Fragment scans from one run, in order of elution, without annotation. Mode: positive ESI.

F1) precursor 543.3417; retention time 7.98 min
m/z 419.2053 (5); m/z 441.1710 (7); m/z 455.2692 (4); m/z 457.4279 (4); m/z 459.4421 (7); m/z 475.3418 (12)
m/z 483.3548 (5); m/z 485.2213 (13); m/z 486.3368 (32); m/z 487.2771 (14); m/z 497.3871 (5); m/z 507.4313 (19)
m/z 524.3603 (18); m/z 525.3286 (100)

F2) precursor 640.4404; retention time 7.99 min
m/z 181.0845 (5); m/z 199.0866 (30); m/z 341.2234 (4); m/z 379.2417 (9); m/z 397.2269 (100); m/z 415.2416 (5)
m/z 539.2401 (7); m/z 577.4073 (15); m/z 584.3160 (8); m/z 594.7644 (10); m/z 595.3958 (92); m/z 622.3474 (7)

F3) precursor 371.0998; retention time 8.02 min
m/z 147.0801 (5); m/z 149.0444 (5); m/z 266.9984 (100); m/z 268.9776 (4); m/z 281.0504 (12); m/z 285.0088 (77)
m/z 299.0614 (4); m/z 315.1585 (4); m/z 355.0691 (91)

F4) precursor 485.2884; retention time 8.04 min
m/z 133.0400 (100); m/z 139.0245 (4); m/z 147.0054 (9); m/z 151.0677 (5); m/z 169.0287 (17); m/z 187.1293 (7)
m/z 243.1527 (5); m/z 279.1667 (5); m/z 303.1644 (7); m/z 333.1861 (18); m/z 335.2236 (11); m/z 351.1501 (51)
m/z 417.2113 (8); m/z 467.2904 (31)

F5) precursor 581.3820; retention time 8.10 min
m/z 337.0227 (14); m/z 389.1947 (8); m/z 393.0853 (29); m/z 457.2574 (4); m/z 469.1167 (13); m/z 525.1791 (100)

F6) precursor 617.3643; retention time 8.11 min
m/z 419.3019 (16); m/z 420.3275 (5); m/z 531.3139 (7); m/z 547.4289 (8); m/z 548.3372 (4); m/z 549.3422 (19)
m/z 559.4542 (5); m/z 561.2975 (11); m/z 571.4888 (5); m/z 573.3635 (6); m/z 581.5192 (10); m/z 582.3607 (4)
m/z 599.4059 (100); m/z 600.3489 (8)

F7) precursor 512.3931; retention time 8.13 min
m/z 211.0054 (78); m/z 267.0382 (43); m/z 326.1606 (6); m/z 344.1450 (41); m/z 444.1476 (5); m/z 464.3730 (11)
m/z 468.3732 (18); m/z 476.2964 (6); m/z 494.3098 (35); m/z 495.3967 (6); m/z 512.3893 (100)

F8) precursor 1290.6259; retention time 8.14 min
m/z 694.5690 (6); m/z 799.2774 (7); m/z 901.4416 (5); m/z 1114.0471 (5); m/z 1124.9553 (6); m/z 1152.7495 (8)
m/z 1172.7319 (6); m/z 1210.9050 (6); m/z 1222.8021 (6); m/z 1247.1299 (13); m/z 1258.4729 (6); m/z 1259.3475 (10)
m/z 1272.7366 (100); m/z 1273.6238 (8)

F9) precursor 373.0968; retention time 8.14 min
m/z 217.0841 (8); m/z 235.0957 (24); m/z 266.9979 (22); m/z 267.9998 (12); m/z 268.9955 (84); m/z 283.0490 (7)
m/z 285.0088 (18); m/z 286.0101 (10); m/z 287.0057 (62); m/z 289.1429 (7); m/z 317.1375 (7); m/z 355.1898 (24)
m/z 357.0665 (100)

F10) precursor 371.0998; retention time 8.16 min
m/z 149.0442 (6); m/z 266.9984 (100); m/z 281.0501 (11); m/z 285.0088 (76); m/z 339.0365 (5); m/z 355.0690 (91)

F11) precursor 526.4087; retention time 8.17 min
m/z 167.1135 (4); m/z 195.0838 (37); m/z 281.1350 (62); m/z 290.2672 (5); m/z 358.2372 (10); m/z 469.1974 (19)
m/z 470.1663 (100); m/z 471.1792 (7); m/z 478.5851 (5); m/z 508.3812 (23); m/z 509.4651 (41)

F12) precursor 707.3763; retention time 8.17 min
m/z 499.1799 (7); m/z 555.2322 (7); m/z 567.3813 (12); m/z 571.3395 (17); m/z 581.2788 (11); m/z 583.2719 (16)
m/z 605.2958 (22); m/z 619.3796 (13); m/z 623.4578 (8); m/z 637.3733 (7); m/z 639.2816 (100); m/z 651.2750 (23)
m/z 688.6145 (8); m/z 689.4303 (45)

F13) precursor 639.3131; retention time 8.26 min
m/z 279.1220 (6); m/z 293.1376 (8); m/z 394.0887 (7); m/z 395.0911 (7); m/z 444.4038 (5); m/z 488.4301 (5)
m/z 526.1820 (15); m/z 527.1850 (32); m/z 582.2446 (21); m/z 583.2477 (100); m/z 639.3104 (17)

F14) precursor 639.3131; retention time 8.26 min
m/z 499.2945 (5); m/z 513.2678 (5); m/z 555.2584 (10); m/z 569.2975 (5); m/z 571.2985 (18); m/z 581.4995 (11)
m/z 582.3971 (25); m/z 583.2597 (100); m/z 621.3112 (19)

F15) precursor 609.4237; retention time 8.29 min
m/z 465.2835 (11); m/z 496.2886 (9); m/z 533.3040 (12); m/z 541.3361 (6); m/z 551.2893 (100); m/z 591.4094 (26)

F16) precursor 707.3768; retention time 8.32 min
m/z 499.2542 (5); m/z 555.2999 (7); m/z 567.2445 (12); m/z 571.2812 (16); m/z 581.2635 (8); m/z 583.1553 (16)
m/z 594.4717 (6); m/z 605.3242 (23); m/z 619.4007 (18); m/z 621.4346 (6); m/z 623.2966 (7); m/z 639.2819 (100)
m/z 651.3079 (22); m/z 689.4500 (42)

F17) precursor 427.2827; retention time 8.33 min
m/z 303.0809 (100); m/z 357.1502 (12); m/z 359.1792 (24); m/z 371.1795 (18); m/z 381.3540 (4); m/z 391.2422 (7)
m/z 409.2544 (55)

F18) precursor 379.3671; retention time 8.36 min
m/z 287.2992 (8); m/z 297.1092 (5); m/z 307.1360 (8); m/z 323.1436 (9); m/z 343.3390 (14); m/z 361.2457 (100)
m/z 362.2694 (5)

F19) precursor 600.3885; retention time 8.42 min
m/z 391.2228 (18); m/z 409.1806 (46); m/z 459.3054 (27); m/z 477.2818 (18); m/z 497.2390 (65); m/z 514.4359 (14)
m/z 515.3268 (69); m/z 532.4042 (17); m/z 547.4453 (17); m/z 564.7191 (19); m/z 565.3642 (78); m/z 581.4180 (13)
m/z 582.4157 (100); m/z 583.3759 (47)

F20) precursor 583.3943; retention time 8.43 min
m/z 363.2375 (9); m/z 431.4187 (9); m/z 447.3064 (12); m/z 459.3325 (14); m/z 481.3810 (9); m/z 497.3816 (33)
m/z 499.3060 (14); m/z 513.3517 (14); m/z 514.3861 (25); m/z 515.3577 (80); m/z 527.3300 (9); m/z 547.4180 (19)
m/z 564.5744 (24); m/z 565.4304 (100)

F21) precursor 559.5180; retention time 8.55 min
m/z 227.1070 (6); m/z 245.1423 (10); m/z 263.2120 (18); m/z 280.2159 (100); m/z 391.3148 (7); m/z 409.2065 (41)
m/z 491.2967 (13); m/z 501.3008 (7); m/z 503.2871 (7); m/z 523.3917 (8); m/z 541.3623 (62); m/z 542.3347 (9)

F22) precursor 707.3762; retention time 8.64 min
m/z 463.3268 (14); m/z 567.3429 (13); m/z 571.2858 (42); m/z 581.4174 (10); m/z 583.2211 (16); m/z 594.3793 (19)
m/z 605.3060 (21); m/z 619.3286 (19); m/z 623.3812 (12); m/z 638.4910 (10); m/z 639.3489 (100); m/z 651.3446 (21)
m/z 688.6667 (11); m/z 689.5135 (64)

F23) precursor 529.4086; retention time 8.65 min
m/z 381.3990 (25); m/z 399.3462 (4); m/z 437.4166 (93); m/z 455.4284 (50); m/z 473.3939 (5); m/z 511.4246 (100)
m/z 512.0685 (5)

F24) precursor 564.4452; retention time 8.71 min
m/z 291.1863 (9); m/z 357.3155 (14); m/z 423.2825 (10); m/z 428.3274 (11); m/z 429.3376 (12); m/z 441.3020 (23)
m/z 478.4602 (14); m/z 479.4278 (15); m/z 495.3932 (23); m/z 496.3883 (88); m/z 497.3823 (100); m/z 529.4354 (51)
m/z 546.4106 (60); m/z 547.3891 (60)

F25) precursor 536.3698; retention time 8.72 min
m/z 184.0165 (53); m/z 468.3102 (14); m/z 518.3718 (100)

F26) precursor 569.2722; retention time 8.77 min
m/z 293.0850 (32); m/z 359.1913 (30); m/z 365.2086 (14); m/z 433.3219 (10); m/z 445.3607 (12); m/z 481.3456 (33)
m/z 483.3275 (23); m/z 499.4319 (20); m/z 500.3930 (24); m/z 501.3559 (93); m/z 513.2136 (74); m/z 533.3909 (16)
m/z 550.4756 (26); m/z 551.4302 (100)

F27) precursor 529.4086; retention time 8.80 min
m/z 381.3637 (21); m/z 399.3423 (5); m/z 437.3920 (86); m/z 455.4077 (46); m/z 511.3841 (100)

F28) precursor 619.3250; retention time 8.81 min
m/z 261.0768 (9); m/z 343.2008 (100); m/z 409.2361 (49); m/z 415.2328 (5); m/z 479.2758 (5); m/z 493.3510 (62)
m/z 495.2993 (59); m/z 549.4260 (11); m/z 551.3838 (53); m/z 561.4564 (7); m/z 563.2781 (82); m/z 583.4424 (10)
m/z 600.7209 (9); m/z 601.4542 (69)

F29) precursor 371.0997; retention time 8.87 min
m/z 149.0442 (6); m/z 247.0958 (9); m/z 259.0960 (4); m/z 266.9984 (100); m/z 281.0503 (12); m/z 285.0087 (77)
m/z 299.0622 (4); m/z 315.1585 (12); m/z 339.0392 (4); m/z 355.0690 (95)

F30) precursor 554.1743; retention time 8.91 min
m/z 98.9749 (15); m/z 115.0746 (8); m/z 167.1062 (17); m/z 261.1109 (10); m/z 279.1221 (13); m/z 318.3010 (8)
m/z 344.1942 (14); m/z 361.1998 (12); m/z 362.2038 (40); m/z 363.2065 (28); m/z 477.3037 (29); m/z 495.3131 (100)
m/z 511.3416 (13); m/z 513.3231 (33)

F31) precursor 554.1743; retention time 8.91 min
m/z 372.1673 (13); m/z 419.2361 (12); m/z 430.2950 (16); m/z 431.2827 (24); m/z 469.3469 (13); m/z 485.3452 (16)
m/z 486.3526 (73); m/z 487.3617 (100); m/z 495.3592 (84); m/z 499.2686 (18); m/z 511.3505 (21); m/z 519.4291 (17)
m/z 536.4561 (25); m/z 537.4305 (88)

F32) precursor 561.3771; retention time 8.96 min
m/z 144.9694 (16); m/z 176.9665 (100); m/z 250.9902 (10); m/z 493.2762 (5); m/z 543.3750 (11)

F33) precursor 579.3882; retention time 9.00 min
m/z 357.2311 (6); m/z 369.2344 (17); m/z 387.2281 (9); m/z 425.2626 (9); m/z 427.3215 (6); m/z 443.3908 (12)
m/z 455.2669 (15); m/z 477.3278 (8); m/z 493.3744 (27); m/z 509.3659 (9); m/z 511.3020 (100); m/z 543.3648 (8)
m/z 560.6473 (13); m/z 561.4484 (86)

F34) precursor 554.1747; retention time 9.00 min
m/z 115.0748 (25); m/z 167.1062 (43); m/z 177.1270 (10); m/z 284.2945 (7); m/z 285.1482 (13); m/z 286.1507 (11)
m/z 318.2995 (24); m/z 342.2151 (8); m/z 343.1900 (11); m/z 344.1925 (24); m/z 360.2110 (9); m/z 361.1991 (61)
m/z 362.2032 (100); m/z 498.2324 (28)

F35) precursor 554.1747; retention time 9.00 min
m/z 359.2884 (6); m/z 361.2177 (9); m/z 362.2001 (8); m/z 417.2858 (10); m/z 418.2730 (9); m/z 429.2882 (10)
m/z 430.2894 (18); m/z 484.3955 (8); m/z 485.3635 (53); m/z 486.3301 (100); m/z 497.4813 (5); m/z 498.3634 (10)
m/z 535.4909 (14); m/z 536.4516 (23)

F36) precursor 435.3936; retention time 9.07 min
m/z 154.0821 (41); m/z 171.0579 (100); m/z 407.3760 (4); m/z 417.3854 (40); m/z 418.3771 (96)

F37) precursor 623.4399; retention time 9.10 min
m/z 479.3968 (5); m/z 555.3408 (6); m/z 565.3740 (100); m/z 605.3839 (28)

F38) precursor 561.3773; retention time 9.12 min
m/z 144.9686 (15); m/z 176.9773 (100); m/z 251.0168 (10); m/z 493.2128 (7); m/z 543.3865 (12)

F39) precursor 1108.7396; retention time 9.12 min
m/z 592.4741 (5); m/z 643.4662 (38); m/z 661.3645 (76); m/z 799.5588 (11); m/z 830.7486 (5); m/z 943.8583 (13)
m/z 1040.6442 (10); m/z 1050.6392 (8); m/z 1062.5959 (5); m/z 1064.7505 (7); m/z 1072.8127 (8); m/z 1076.7526 (9)
m/z 1090.7117 (100); m/z 1091.5554 (6)

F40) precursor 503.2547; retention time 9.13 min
m/z 133.0170 (100); m/z 187.0029 (9); m/z 369.0899 (11); m/z 444.3618 (4); m/z 447.2413 (4); m/z 467.3321 (5)
m/z 484.4203 (8); m/z 485.3622 (32); m/z 486.3389 (7)

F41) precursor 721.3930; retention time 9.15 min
m/z 513.2786 (12); m/z 569.3408 (16); m/z 581.3491 (30); m/z 585.3668 (31); m/z 597.3358 (13); m/z 619.3764 (54)
m/z 635.3139 (6); m/z 637.3224 (24); m/z 652.5823 (11); m/z 653.3900 (100); m/z 663.5466 (9); m/z 665.4199 (21)
m/z 702.7426 (13); m/z 703.4950 (55)

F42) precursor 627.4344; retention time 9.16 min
m/z 559.3748 (5); m/z 569.3406 (100); m/z 571.2972 (6); m/z 591.4978 (7); m/z 609.4174 (69); m/z 610.4728 (4)

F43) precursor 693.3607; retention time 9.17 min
m/z 549.3159 (9); m/z 557.3597 (9); m/z 567.3657 (18); m/z 569.3838 (22); m/z 591.4065 (9); m/z 605.3714 (89)
m/z 623.3807 (11); m/z 624.6708 (17); m/z 625.3751 (98); m/z 635.4799 (23); m/z 637.3134 (39); m/z 657.5187 (10)
m/z 674.6468 (36); m/z 675.5222 (100)

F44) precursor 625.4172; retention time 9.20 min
m/z 499.2957 (9); m/z 501.3291 (6); m/z 523.3367 (5); m/z 537.4185 (6); m/z 541.3207 (5); m/z 549.4222 (7)
m/z 555.3732 (6); m/z 557.2017 (32); m/z 566.7541 (14); m/z 567.3966 (80); m/z 569.3188 (27); m/z 589.4446 (12)
m/z 593.5084 (7); m/z 607.4084 (100)

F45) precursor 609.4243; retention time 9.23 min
m/z 353.2491 (8); m/z 541.4485 (8); m/z 551.3419 (100); m/z 573.4697 (6); m/z 577.4269 (6); m/z 590.6369 (8)
m/z 591.4684 (43)

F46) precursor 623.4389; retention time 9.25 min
m/z 479.3023 (4); m/z 555.4488 (6); m/z 565.3268 (100); m/z 605.3981 (31)

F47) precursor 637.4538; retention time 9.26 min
m/z 303.1563 (4); m/z 425.2993 (5); m/z 493.3231 (18); m/z 561.3964 (100); m/z 569.4661 (5); m/z 579.4424 (23)
m/z 619.3889 (12)

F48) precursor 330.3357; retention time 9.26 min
m/z 74.0573 (30); m/z 272.2846 (10); m/z 274.1441 (11); m/z 312.2375 (100); m/z 313.1822 (9)

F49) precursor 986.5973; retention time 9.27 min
m/z 98.0352 (40); m/z 132.1012 (61); m/z 279.3326 (45); m/z 370.9750 (43); m/z 450.6963 (52); m/z 612.1319 (38)
m/z 765.1734 (47); m/z 872.1235 (45); m/z 888.4254 (55); m/z 937.8193 (53); m/z 968.5832 (100)

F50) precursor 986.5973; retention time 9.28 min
m/z 483.2205 (25); m/z 910.5980 (6); m/z 917.5358 (6); m/z 918.5423 (13); m/z 926.8185 (5); m/z 928.5542 (17)
m/z 933.7029 (5); m/z 942.6934 (9); m/z 950.5900 (21); m/z 951.6254 (8); m/z 954.5975 (11); m/z 967.9072 (24)
m/z 968.6945 (100); m/z 969.7020 (23)

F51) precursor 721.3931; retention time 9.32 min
m/z 513.3675 (10); m/z 569.4139 (10); m/z 581.2770 (28); m/z 585.3141 (30); m/z 597.3074 (17); m/z 619.3707 (44)
m/z 637.4274 (17); m/z 652.6993 (14); m/z 653.3947 (100); m/z 663.4727 (8); m/z 664.8661 (5); m/z 665.5032 (20)
m/z 702.6934 (14); m/z 703.5063 (51)

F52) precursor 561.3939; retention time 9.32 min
m/z 176.9499 (36); m/z 303.0897 (18); m/z 369.1313 (12); m/z 371.1866 (5); m/z 423.2262 (6); m/z 425.2713 (34)
m/z 427.1903 (9); m/z 437.2376 (14); m/z 491.2875 (8); m/z 493.2374 (100); m/z 505.3277 (5); m/z 525.3701 (5)
m/z 542.5472 (9); m/z 543.3758 (45)

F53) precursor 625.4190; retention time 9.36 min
m/z 346.9488 (6); m/z 499.2652 (6); m/z 501.1523 (5); m/z 512.3745 (7); m/z 526.4105 (4); m/z 549.3647 (4)
m/z 557.3305 (19); m/z 567.2605 (52); m/z 569.2556 (14); m/z 579.1660 (5); m/z 589.3553 (14); m/z 597.3991 (5)
m/z 607.3561 (100); m/z 608.3163 (5)

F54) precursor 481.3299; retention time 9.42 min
m/z 273.1021 (10); m/z 289.0979 (6); m/z 345.1775 (12); m/z 357.1758 (22); m/z 411.2835 (7); m/z 413.1969 (100)
m/z 425.2092 (5); m/z 463.3318 (22)

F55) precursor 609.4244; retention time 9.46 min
m/z 354.2561 (12); m/z 485.2702 (4); m/z 541.4235 (13); m/z 551.3304 (100); m/z 553.3293 (7); m/z 563.4601 (5)
m/z 573.3962 (10); m/z 581.5734 (4); m/z 590.4868 (16); m/z 591.4406 (91); m/z 592.4212 (6)

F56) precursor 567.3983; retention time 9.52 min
m/z 235.0957 (5); m/z 285.1477 (14); m/z 291.1585 (7); m/z 303.1586 (6); m/z 341.2099 (11); m/z 345.2043 (6)
m/z 357.2048 (22); m/z 359.2202 (13); m/z 373.2001 (7); m/z 374.2037 (13); m/z 375.2147 (100); m/z 429.2618 (6)
m/z 431.2774 (5); m/z 443.2779 (8)

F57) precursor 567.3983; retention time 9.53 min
m/z 359.2649 (7); m/z 375.2816 (12); m/z 431.3299 (17); m/z 443.3255 (24); m/z 481.4545 (5); m/z 497.4864 (7)
m/z 498.5819 (33); m/z 499.3868 (100); m/z 511.2023 (5); m/z 548.5721 (5); m/z 549.4274 (21)

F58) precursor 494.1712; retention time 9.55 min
m/z 195.1376 (17); m/z 196.1446 (5); m/z 240.2316 (100); m/z 258.2415 (17); m/z 458.4060 (6); m/z 466.3870 (21)
m/z 476.4140 (7)

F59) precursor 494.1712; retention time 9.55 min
m/z 195.1685 (4); m/z 240.1393 (49); m/z 426.3258 (18); m/z 434.2818 (4); m/z 438.3353 (7); m/z 448.3868 (7)
m/z 450.4103 (5); m/z 458.3492 (12); m/z 459.4082 (7); m/z 466.3249 (35); m/z 475.3443 (14); m/z 476.3467 (100)
m/z 477.2477 (28)

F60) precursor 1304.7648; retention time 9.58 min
m/z 780.5263 (15); m/z 914.5869 (7); m/z 927.6670 (21); m/z 1045.6359 (53); m/z 1074.7612 (14); m/z 1173.6211 (100)
m/z 1272.8524 (12); m/z 1286.8514 (26)

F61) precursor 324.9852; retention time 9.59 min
m/z 199.1853 (7); m/z 241.2203 (7); m/z 251.2576 (7); m/z 253.2650 (6); m/z 254.2600 (7); m/z 255.1979 (7)
m/z 269.2055 (9); m/z 288.2496 (6); m/z 289.1903 (26); m/z 292.3468 (6); m/z 297.2984 (10); m/z 306.1140 (28)
m/z 307.2172 (100); m/z 308.0976 (11)

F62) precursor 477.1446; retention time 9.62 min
m/z 337.1491 (5); m/z 357.2565 (5); m/z 393.2553 (9); m/z 409.2181 (11); m/z 421.1938 (15); m/z 433.2891 (5)
m/z 435.3128 (6); m/z 441.3002 (14); m/z 442.3283 (11); m/z 445.3229 (4); m/z 449.3524 (5); m/z 458.3615 (11)
m/z 459.3172 (100); m/z 460.3000 (8)

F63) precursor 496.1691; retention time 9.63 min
m/z 326.2811 (5); m/z 356.2888 (6); m/z 394.3285 (5); m/z 412.3520 (9); m/z 428.3186 (13); m/z 436.3658 (8)
m/z 440.2856 (14); m/z 452.3186 (7); m/z 460.3582 (8); m/z 461.5085 (6); m/z 464.4567 (6); m/z 477.7503 (18)
m/z 478.3679 (100); m/z 479.4184 (25)

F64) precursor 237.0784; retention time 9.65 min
m/z 71.0282 (6); m/z 127.1354 (6); m/z 137.0641 (8); m/z 149.1980 (5); m/z 154.9518 (11); m/z 163.0982 (7)
m/z 167.1281 (4); m/z 177.1795 (15); m/z 178.9183 (5); m/z 180.9571 (8); m/z 191.1065 (6); m/z 195.0704 (43)
m/z 219.1379 (100); m/z 221.0161 (9)

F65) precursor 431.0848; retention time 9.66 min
m/z 340.9915 (17); m/z 341.9862 (13); m/z 342.9722 (100); m/z 360.8570 (12); m/z 413.2583 (8)

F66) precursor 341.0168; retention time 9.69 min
m/z 267.3136 (20); m/z 269.2188 (9); m/z 280.2878 (8); m/z 281.2733 (4); m/z 285.1499 (9); m/z 295.3122 (5)
m/z 299.3654 (4); m/z 312.3496 (8); m/z 313.2621 (6); m/z 322.3009 (30); m/z 323.3107 (43); m/z 324.9693 (100)
m/z 326.0748 (8); m/z 327.0126 (5)

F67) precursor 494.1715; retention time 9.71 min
m/z 240.1985 (73); m/z 409.3718 (11); m/z 426.2999 (23); m/z 437.2664 (9); m/z 438.3073 (18); m/z 444.5332 (12)
m/z 445.2324 (13); m/z 449.3251 (10); m/z 458.4497 (18); m/z 464.4421 (10); m/z 466.3348 (48); m/z 475.4021 (14)
m/z 476.4755 (100); m/z 477.3329 (79)

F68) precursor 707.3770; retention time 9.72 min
m/z 567.3335 (10); m/z 571.2419 (8); m/z 581.3219 (8); m/z 583.2444 (17); m/z 605.3652 (48); m/z 619.3848 (53)
m/z 623.3261 (7); m/z 638.6216 (13); m/z 639.3538 (100); m/z 649.3821 (5); m/z 651.3503 (31); m/z 671.4673 (5)
m/z 688.7605 (12); m/z 689.4837 (40)

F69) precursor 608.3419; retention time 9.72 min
m/z 229.9646 (6); m/z 309.2516 (17); m/z 377.3215 (17); m/z 589.7324 (13); m/z 590.4296 (100); m/z 591.4670 (72)

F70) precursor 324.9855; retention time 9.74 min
m/z 123.1204 (9); m/z 149.1231 (8); m/z 241.2100 (6); m/z 254.2137 (33); m/z 255.2588 (28); m/z 265.2809 (6)
m/z 269.2386 (12); m/z 279.2132 (10); m/z 283.1889 (12); m/z 289.3305 (20); m/z 293.1283 (7); m/z 297.1475 (11)
m/z 307.2764 (100); m/z 308.1941 (12)

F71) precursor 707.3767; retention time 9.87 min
m/z 499.1955 (7); m/z 567.1168 (16); m/z 571.3066 (9); m/z 581.3143 (9); m/z 583.3823 (18); m/z 605.3326 (59)
m/z 619.3293 (56); m/z 623.2599 (9); m/z 638.6835 (16); m/z 639.3276 (100); m/z 651.3312 (33); m/z 671.4797 (6)
m/z 688.7001 (22); m/z 689.4909 (51)

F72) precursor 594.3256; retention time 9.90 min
m/z 151.0402 (4); m/z 215.9606 (25); m/z 223.1323 (20); m/z 361.2854 (13); m/z 379.2948 (11); m/z 532.4557 (7)
m/z 550.2609 (8); m/z 575.4525 (10); m/z 576.3654 (100); m/z 577.4073 (4)

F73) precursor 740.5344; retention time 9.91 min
m/z 132.1014 (8); m/z 161.0592 (7); m/z 184.0737 (4); m/z 203.0335 (29); m/z 204.0363 (8); m/z 221.0443 (5)
m/z 327.0860 (15); m/z 328.0902 (8); m/z 347.1407 (10); m/z 403.2022 (100); m/z 459.2657 (26); m/z 722.5452 (10)
m/z 722.6398 (7); m/z 740.5319 (13)

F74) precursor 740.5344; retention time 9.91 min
m/z 403.2066 (6); m/z 459.2706 (100); m/z 721.6722 (6); m/z 722.6090 (17)

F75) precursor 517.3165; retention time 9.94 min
m/z 429.2797 (5); m/z 443.3412 (4); m/z 447.3579 (7); m/z 449.2334 (27); m/z 457.3502 (5); m/z 458.3246 (6)
m/z 461.1798 (12); m/z 471.1572 (6); m/z 473.4001 (10); m/z 481.2934 (11); m/z 485.3174 (4); m/z 498.5153 (18)
m/z 499.3470 (100); m/z 500.1914 (5)

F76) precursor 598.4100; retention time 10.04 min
m/z 496.4287 (6); m/z 512.4503 (4); m/z 513.3495 (12); m/z 514.2487 (6); m/z 529.4730 (4); m/z 530.3556 (16)
m/z 542.4115 (6); m/z 552.5321 (4); m/z 562.3737 (10); m/z 563.3950 (8); m/z 566.3710 (5); m/z 579.4857 (9)
m/z 580.4525 (100); m/z 581.4101 (45)

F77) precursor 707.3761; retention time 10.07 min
m/z 136.0615 (9); m/z 164.0927 (100); m/z 165.0970 (5); m/z 184.0727 (7)

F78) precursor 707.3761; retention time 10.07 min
m/z 164.0250 (13); m/z 567.4108 (10); m/z 571.2071 (8); m/z 583.2808 (12); m/z 594.5002 (8); m/z 605.3085 (21)
m/z 619.3659 (20); m/z 638.6920 (13); m/z 639.3930 (62); m/z 649.4972 (16); m/z 651.3073 (20); m/z 671.5433 (12)
m/z 688.5751 (37); m/z 689.5181 (100)

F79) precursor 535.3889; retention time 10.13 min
m/z 145.0112 (8); m/z 146.0214 (7); m/z 177.0357 (89); m/z 178.0163 (74); m/z 179.0318 (30); m/z 341.3367 (6)
m/z 343.1838 (5); m/z 399.2595 (10); m/z 411.2853 (8); m/z 465.2756 (5); m/z 467.3573 (60); m/z 479.2631 (9)
m/z 499.4139 (8); m/z 517.3471 (100)

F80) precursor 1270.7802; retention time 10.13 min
m/z 738.6297 (7); m/z 746.5230 (18); m/z 893.5832 (19); m/z 932.7757 (5); m/z 1040.7416 (20); m/z 1045.5731 (62)
m/z 1139.2025 (25); m/z 1139.8317 (100); m/z 1202.8656 (8); m/z 1216.9022 (6); m/z 1234.8661 (5); m/z 1238.8464 (14)
m/z 1252.7867 (63); m/z 1253.8043 (11)

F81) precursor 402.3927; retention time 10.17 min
m/z 276.1412 (6); m/z 305.2961 (6); m/z 333.2293 (10); m/z 342.3192 (9); m/z 346.1698 (13); m/z 347.1642 (43)
m/z 357.2949 (7); m/z 358.3513 (7); m/z 367.3740 (12); m/z 374.0992 (7); m/z 384.2535 (100); m/z 385.2852 (90)
m/z 386.2758 (7); m/z 388.0854 (6)

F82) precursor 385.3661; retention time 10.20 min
m/z 243.1841 (18); m/z 259.1612 (10); m/z 261.0847 (14); m/z 297.2756 (8); m/z 309.2334 (8); m/z 317.1370 (10)
m/z 324.3695 (50); m/z 329.1556 (19); m/z 339.2740 (10); m/z 349.3550 (9); m/z 353.2622 (19); m/z 357.3033 (8)
m/z 367.2685 (100); m/z 368.2555 (9)

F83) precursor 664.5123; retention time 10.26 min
m/z 245.0811 (11); m/z 358.3101 (6); m/z 533.4434 (13); m/z 550.4166 (28); m/z 551.4423 (100); m/z 552.4616 (11)
m/z 596.3849 (16); m/z 606.5491 (7); m/z 607.6003 (19); m/z 608.4091 (84); m/z 628.4025 (8); m/z 645.4928 (10)
m/z 646.5416 (80); m/z 647.4730 (12)

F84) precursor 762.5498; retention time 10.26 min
m/z 115.0750 (8); m/z 137.0958 (2); m/z 151.1478 (2); m/z 167.1064 (11); m/z 177.1271 (3); m/z 195.1375 (39)
m/z 237.1482 (2); m/z 281.1741 (27); m/z 478.3884 (3); m/z 482.3834 (5); m/z 492.4031 (2); m/z 526.4092 (5)
m/z 594.3620 (3); m/z 762.5500 (100)

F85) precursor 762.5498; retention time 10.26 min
m/z 195.0471 (21); m/z 281.1109 (59); m/z 478.4430 (10); m/z 482.4279 (100); m/z 492.4336 (10); m/z 508.4196 (4)
m/z 526.4283 (16); m/z 594.4099 (20); m/z 605.4274 (8); m/z 694.4551 (5); m/z 726.6255 (8); m/z 743.5944 (12)
m/z 744.5616 (68); m/z 745.4122 (6)

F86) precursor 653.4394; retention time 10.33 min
m/z 291.1230 (16); m/z 293.1158 (31); m/z 349.1630 (22); m/z 417.2119 (22); m/z 483.2925 (31); m/z 497.3183 (17)
m/z 513.2130 (30); m/z 529.3937 (21); m/z 551.3624 (100); m/z 565.3747 (50); m/z 569.2441 (36); m/z 585.2846 (85)
m/z 597.2802 (35); m/z 635.4791 (81)

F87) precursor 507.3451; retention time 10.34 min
m/z 315.1151 (10); m/z 371.1650 (17); m/z 383.1916 (11); m/z 439.2140 (100); m/z 489.4122 (28); m/z 507.3446 (5)

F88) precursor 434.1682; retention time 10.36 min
m/z 237.0369 (30); m/z 385.1226 (100); m/z 415.3977 (5); m/z 417.2482 (33)

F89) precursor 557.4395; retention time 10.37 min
m/z 409.3796 (19); m/z 465.3957 (75); m/z 483.4216 (41); m/z 501.2317 (5); m/z 539.3912 (100)

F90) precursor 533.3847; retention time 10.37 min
m/z 144.9953 (8); m/z 176.9984 (100); m/z 409.1987 (6); m/z 463.3521 (5); m/z 465.3138 (53); m/z 477.2876 (6)
m/z 514.5852 (6); m/z 515.3858 (51)

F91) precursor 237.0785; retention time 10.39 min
m/z 109.1021 (7); m/z 137.1357 (22); m/z 138.9165 (9); m/z 149.1733 (20); m/z 177.1717 (12); m/z 191.2006 (17)
m/z 195.1466 (22); m/z 209.0792 (14); m/z 219.1337 (100)

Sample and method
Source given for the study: soil microbial community
Acquired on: LTQ Orbitrap Velos Pro
Study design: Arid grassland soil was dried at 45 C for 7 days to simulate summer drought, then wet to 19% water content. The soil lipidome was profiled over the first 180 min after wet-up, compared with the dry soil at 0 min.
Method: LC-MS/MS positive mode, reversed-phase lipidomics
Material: arid grassland soil
Treatment: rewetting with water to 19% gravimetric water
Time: 10 min after wet-up
Title: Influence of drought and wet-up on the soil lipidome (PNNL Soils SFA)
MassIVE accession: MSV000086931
